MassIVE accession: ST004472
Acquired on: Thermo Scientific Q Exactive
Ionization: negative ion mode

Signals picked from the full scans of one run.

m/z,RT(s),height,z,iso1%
98.967,463,1.3e5,-,-
111.020,463,1.3e5,-,-
206.040,463,1.1e5,-,-
143.071,463,9.6e4,-,-
117.038,463,9.4e4,-,-
275.981,463,8.6e4,-,-
236.064,463,8.2e4,-,-
118.969,463,8.0e4,-,-
291.013,463,7.8e4,-,-
159.905,463,7.8e4,-,-
286.038,463,7.5e4,-,-
213.051,463,6.5e4,-,-
222.990,463,6.4e4,-,-
168.044,463,6.2e4,-,-
145.040,463,5.9e4,-,-
154.880,463,5.4e4,-,-
137.986,463,5.3e4,-,-
194.045,463,5.3e4,-,-
325.008,463,5.2e4,-,-
273.047,463,5.2e4,-,-
111.031,463,5.0e4,-,-
277.978,463,4.9e4,-,-
188.035,463,4.7e4,-,-
132.993,463,4.5e4,-,-
220.929,463,4.5e4,-,-
321.102,463,4.3e4,-,-
132.068,463,4.2e4,-,-
302.045,463,4.2e4,-,-
162.842,463,4.1e4,-,-
74.999,463,4.1e4,-,-
226.013,463,4.0e4,-,-
225.026,465,3.4e5,-,-
223.029,465,3.1e5,-,-
135.894,465,3.0e5,-,-
306.058,465,2.8e5,-,-
195.088,465,2.7e5,-,-
188.023,465,2.4e5,-,-
263.063,465,2.3e5,-,-
233.044,465,2.2e5,-,-
189.036,465,1.5e5,-,-
151.062,465,1.3e5,-,-
137.892,465,1.0e5,-,-
375.114,465,9.1e4,-,-
329.922,465,9.0e4,-,-
158.061,465,8.9e4,-,-
209.057,465,7.9e4,-,-
265.060,465,7.5e4,-,-
235.042,465,7.2e4,-,-
186.040,465,6.8e4,-,-
265.037,465,6.0e4,-,-
110.024,465,5.7e4,-,-
303.083,465,5.2e4,-,-
170.082,465,5.0e4,-,-
328.085,465,4.5e4,-,-
108.045,465,4.4e4,-,-
120.045,465,4.2e4,-,-
221.052,465,3.8e4,-,-
168.030,465,3.7e4,-,-
138.019,466,3.1e5,-,-
207.047,466,2.9e5,-,-
121.032,466,2.6e5,-,-
89.043,466,2.3e5,-,-
199.170,466,2.1e5,-,-
150.886,466,1.3e5,-,-
97.965,466,7.5e4,-,-
152.035,466,6.4e4,-,-
217.030,466,5.7e4,-,-
192.030,466,5.6e4,-,-
221.139,466,5.1e4,-,-
213.017,466,4.3e4,-,-
244.916,466,4.2e4,-,-
343.116,466,3.9e4,-,-
220.031,467,3.7e5,-,-
171.139,467,2.8e5,-,-
302.066,467,2.5e5,-,-
134.036,467,1.4e5,-,-
227.023,467,1.1e5,-,-
304.063,467,9.4e4,-,-
135.048,467,7.9e4,-,-
103.022,467,7.2e4,-,-
246.913,467,6.2e4,-,-
159.025,467,6.0e4,-,-
319.055,467,5.6e4,-,-
186.957,467,5.4e4,-,-
89.015,467,4.2e4,-,-
371.105,467,4.1e4,-,-
128.045,467,4.1e4,-,-
318.086,467,4.0e4,-,-
160.040,467,4.0e4,-,-
229.098,467,3.8e4,-,-
282.109,467,3.7e4,-,-
134.047,469,3.4e5,-,-
143.107,469,3.2e5,-,-
329.152,469,3.0e5,1,18
218.935,469,1.3e5,-,-
152.883,469,1.3e5,-,-
182.057,469,1.2e5,-,-
86.025,469,1.1e5,-,-
227.201,469,1.0e5,-,-
223.038,469,5.5e4,-,-
326.110,469,4.9e4,-,-
317.058,469,4.7e4,-,-
220.930,469,4.2e4,-,-
159.066,469,3.7e4,-,-
261.067,470,2.2e5,-,-
123.048,470,2.1e5,-,-
118.030,470,9.6e4,-,-
89.035,470,8.6e4,-,-
242.078,470,6.2e4,-,-
204.046,470,5.7e4,-,-
162.019,470,5.2e4,-,-
153.059,470,5.0e4,-,-
280.987,470,5.0e4,-,-
340.943,470,4.4e4,-,-
173.093,470,4.2e4,-,-
100.022,470,4.0e4,-,-
211.084,470,4.0e4,-,-
87.045,472,3.1e5,-,-
146.024,472,2.5e5,-,-
98.025,472,1.6e5,-,-
282.984,472,7.1e4,-,-
297.014,472,4.9e4,-,-
252.045,472,4.9e4,-,-
169.833,473,3.9e5,-,-
171.830,473,9.1e4,-,-
156.018,473,7.2e4,-,-
183.069,473,7.1e4,-,-
231.062,473,6.5e4,-,-
71.013,473,6.1e4,-,-
122.061,473,6.1e4,-,-
310.973,473,5.1e4,-,-
139.984,475,1.5e5,-,-
171.832,475,1.4e5,-,-
95.980,475,1.0e5,-,-
252.978,475,1.0e5,-,-
165.019,475,8.1e4,-,-
250.048,475,6.8e4,-,-
210.842,475,6.3e4,-,-
188.955,475,4.9e4,-,-
101.061,476,3.8e5,-,-
115.076,476,2.5e5,1,8
173.829,476,6.9e4,-,-
136.991,478,7.2e4,-,-
293.028,478,5.9e4,-,-
85.999,479,1.4e5,-,-
219.141,479,6.1e4,-,-
96.009,481,6.3e4,-,-
112.015,481,5.2e4,-,-
196.073,481,4.0e4,-,-
250.981,482,2.8e5,-,-
135.045,482,2.0e5,-,-
129.092,482,1.5e5,-,-
268.801,482,6.5e4,-,-
253.032,482,5.2e4,-,-
270.798,482,4.4e4,-,-
266.804,482,4.2e4,-,-
165.050,482,3.9e4,-,-
235.072,483,2.5e5,1,13
245.060,485,2.0e5,-,-
156.005,485,6.4e4,-,-
311.104,486,6.2e4,-,-
411.107,488,1.2e5,-,-
255.089,488,1.2e5,-,-
193.013,488,8.6e4,-,-
413.104,488,3.7e4,-,-
435.152,489,1.1e5,-,-
375.131,489,8.7e4,-,-
359.151,489,6.8e4,-,-
245.053,489,6.7e4,-,-
114.031,489,5.3e4,-,-
288.909,489,4.4e4,-,-
79.939,491,5.7e4,-,-
177.905,491,4.2e4,-,-
155.027,495,7.7e4,-,-
281.108,495,7.2e4,-,-
232.924,495,5.5e4,-,-
286.912,497,8.4e4,-,-
141.070,497,5.5e4,-,-
218.053,497,4.4e4,-,-
235.953,498,2.6e5,-,-
244.109,500,1.4e5,-,-
313.931,500,5.1e4,-,-
199.058,500,4.6e4,-,-
163.082,501,1.3e5,-,-
156.998,501,1.0e5,-,-
183.092,501,3.8e4,-,-
106.041,503,3.4e5,1,6
174.036,508,1.7e5,-,-
176.033,510,5.2e4,-,-
226.801,511,6.2e4,-,-
172.088,513,4.7e4,-,-
127.001,514,7.2e4,-,-
259.113,517,1.3e5,1,12
132.900,517,1.2e5,-,-
141.070,517,6.2e4,-,-
313.097,520,9.4e4,-,-
153.103,522,2.3e5,-,-
103.073,522,1.7e5,-,-
176.002,522,1.6e5,-,-
89.051,522,1.1e5,-,-
161.035,522,7.3e4,-,-
74.962,522,5.3e4,-,-
229.072,522,4.7e4,-,-
185.043,524,1.2e5,-,-
336.135,524,1.0e5,1,22
198.892,524,4.7e4,-,-
201.057,526,4.3e4,-,-
89.051,527,9.2e4,-,-
141.070,529,7.1e4,-,-
123.988,530,8.5e4,-,-
132.982,530,5.3e4,-,-
204.970,530,3.8e4,-,-
206.046,532,6.9e4,-,-
176.983,532,5.6e4,-,-
128.900,532,3.9e4,-,-
84.045,533,3.8e4,-,-
128.035,535,2.0e5,1,8
181.009,535,7.9e4,-,-
180.926,535,4.9e4,-,-
223.020,535,4.3e4,-,-
156.965,536,5.0e4,-,-
211.882,536,4.0e4,-,-
143.991,536,3.9e4,-,-
153.103,538,1.0e5,-,-
150.948,538,4.3e4,-,-
278.000,541,1.2e5,-,-
235.072,541,1.1e5,-,-
236.953,541,9.7e4,-,-
307.067,541,6.4e4,-,-
285.085,542,3.7e5,1,15
225.064,542,1.8e5,-,-
112.985,542,1.5e5,-,-
318.999,542,9.7e4,-,-
72.009,542,7.8e4,-,-
283.023,542,7.0e4,-,-
109.040,543,3.1e5,-,-
232.069,543,3.0e5,-,-
429.154,543,1.5e5,1,23
239.059,543,1.2e5,-,-
288.060,543,1.2e5,-,-
299.070,543,1.2e5,-,-
487.112,543,9.2e4,-,-
320.997,543,6.6e4,-,-
159.092,543,5.7e4,-,-
164.100,543,5.6e4,-,-
425.123,543,5.2e4,-,-
376.958,543,4.7e4,-,-
138.860,543,4.6e4,-,-
209.154,543,4.3e4,-,-
195.906,543,4.2e4,-,-
194.906,545,2.9e5,-,-
142.066,545,1.7e5,-,-
148.040,545,1.7e5,-,-
158.061,545,1.1e5,-,-
407.172,545,1.1e5,1,28
166.051,545,9.2e4,-,-
151.040,545,9.2e4,-,-
221.104,545,7.9e4,-,-
398.123,545,6.9e4,-,-
227.086,545,5.2e4,-,-
132.045,545,5.1e4,-,-
120.045,545,4.7e4,-,-
412.125,545,4.6e4,-,-
250.145,545,4.4e4,-,-
346.018,545,3.9e4,-,-
241.056,545,3.9e4,-,-
231.065,545,3.9e4,-,-
378.955,545,3.8e4,-,-
390.143,546,3.2e5,1,21
368.161,546,3.1e5,1,22
200.048,546,2.5e5,1,10
204.079,546,1.3e5,-,-
356.171,546,1.3e5,1,27
312.908,546,1.2e5,-,-
306.083,546,1.0e5,-,-
88.997,546,1.0e5,-,-
117.928,546,9.8e4,-,-
99.926,546,8.9e4,-,-
448.102,546,7.9e4,-,-
338.037,546,6.5e4,-,-
348.139,546,6.2e4,-,-
123.858,546,6.0e4,-,-
314.905,546,5.9e4,-,-
101.039,546,5.0e4,-,-
157.050,546,4.2e4,-,-
316.890,546,4.0e4,-,-
119.050,548,3.9e5,1,11
95.025,548,2.5e5,-,-
322.061,548,2.2e5,-,-
302.106,548,2.2e5,1,15
118.066,548,2.1e5,-,-
115.920,548,1.6e5,-,-
72.009,548,1.5e5,-,-
223.798,548,1.1e5,-,-
262.048,548,9.7e4,-,-
89.051,548,7.9e4,-,-
367.106,548,6.1e4,-,-
168.041,548,6.0e4,-,-
411.141,548,5.7e4,-,-
284.096,548,5.1e4,-,-
532.175,548,5.0e4,-,-
163.063,548,5.0e4,-,-
577.203,548,4.9e4,-,-
180.066,548,4.5e4,-,-
342.029,548,4.4e4,-,-
252.941,548,4.3e4,-,-
185.082,548,4.2e4,-,-
172.142,548,4.0e4,-,-
327.181,548,4.0e4,-,-
200.119,548,3.8e4,-,-
105.046,548,3.8e4,-,-
277.015,548,3.7e4,-,-
249.049,549,2.0e5,-,-
212.834,549,1.8e5,-,-
340.033,549,1.2e5,-,-
334.152,549,9.9e4,-,-
221.800,549,9.2e4,-,-
445.091,549,8.7e4,-,-
385.108,549,7.0e4,-,-
450.085,549,6.3e4,-,-
136.893,549,5.2e4,-,-
247.990,549,5.1e4,-,-
261.059,549,4.6e4,-,-
157.006,549,4.5e4,-,-
205.867,549,4.3e4,-,-
153.868,549,4.3e4,-,-
196.025,549,4.3e4,-,-
216.830,549,4.2e4,-,-
187.107,549,4.2e4,-,-
330.919,550,8.2e4,-,-
409.091,550,7.8e4,-,-
538.192,550,6.2e4,-,-
148.970,550,5.8e4,-,-
258.921,550,5.1e4,-,-
124.905,550,4.7e4,-,-
145.050,550,4.4e4,-,-
126.056,550,4.4e4,-,-
99.020,550,4.2e4,-,-
327.086,550,3.8e4,-,-
204.064,552,3.1e5,-,-
248.054,552,1.4e5,-,-
209.949,552,1.0e5,-,-
427.118,552,8.5e4,-,-
391.125,552,7.9e4,-,-
147.102,552,7.1e4,-,-
262.022,552,6.7e4,-,-
331.149,552,6.3e4,-,-
433.135,552,5.5e4,-,-
188.905,552,4.8e4,-,-
123.946,552,4.4e4,-,-
403.074,552,4.0e4,-,-
171.066,552,3.9e4,-,-
146.061,553,1.1e5,-,-
280.050,553,1.0e5,-,-
105.955,553,4.7e4,-,-
159.085,553,4.7e4,-,-
273.972,553,4.2e4,-,-
160.935,553,4.2e4,-,-
238.004,553,4.0e4,-,-
165.007,555,1.7e5,-,-
158.939,555,1.1e5,-,-
148.906,555,8.9e4,-,-
146.989,555,7.1e4,-,-
164.036,555,6.8e4,-,-
130.050,555,4.2e4,-,-
304.033,555,3.9e4,-,-
189.070,556,3.4e5,-,-
218.006,556,1.2e5,-,-
286.067,556,9.9e4,-,-
207.077,556,7.2e4,-,-
298.016,556,4.1e4,-,-
216.051,557,9.9e4,-,-
216.087,557,6.1e4,-,-
204.099,559,8.0e4,-,-
190.051,559,7.3e4,-,-
210.040,559,5.7e4,-,-
121.004,559,4.0e4,-,-
124.984,560,4.1e5,-,-
267.094,560,3.5e5,-,-
88.040,560,1.7e5,-,-
240.075,560,6.6e4,-,-
256.006,560,5.2e4,-,-
328.078,560,4.6e4,-,-
332.011,560,4.5e4,-,-
186.103,562,3.2e5,-,-
201.124,562,1.6e5,-,-
238.039,562,6.7e4,-,-
361.039,563,5.8e4,-,-
248.973,563,5.6e4,-,-
344.025,563,3.8e4,-,-
303.081,565,4.1e5,1,11
318.028,565,2.0e5,-,-
445.199,565,1.7e5,-,-
459.196,565,1.2e5,-,-
346.015,565,8.7e4,-,-
132.982,565,6.4e4,-,-
405.164,565,6.2e4,-,-
213.186,565,5.9e4,-,-
282.096,565,5.6e4,-,-
336.018,565,5.1e4,-,-
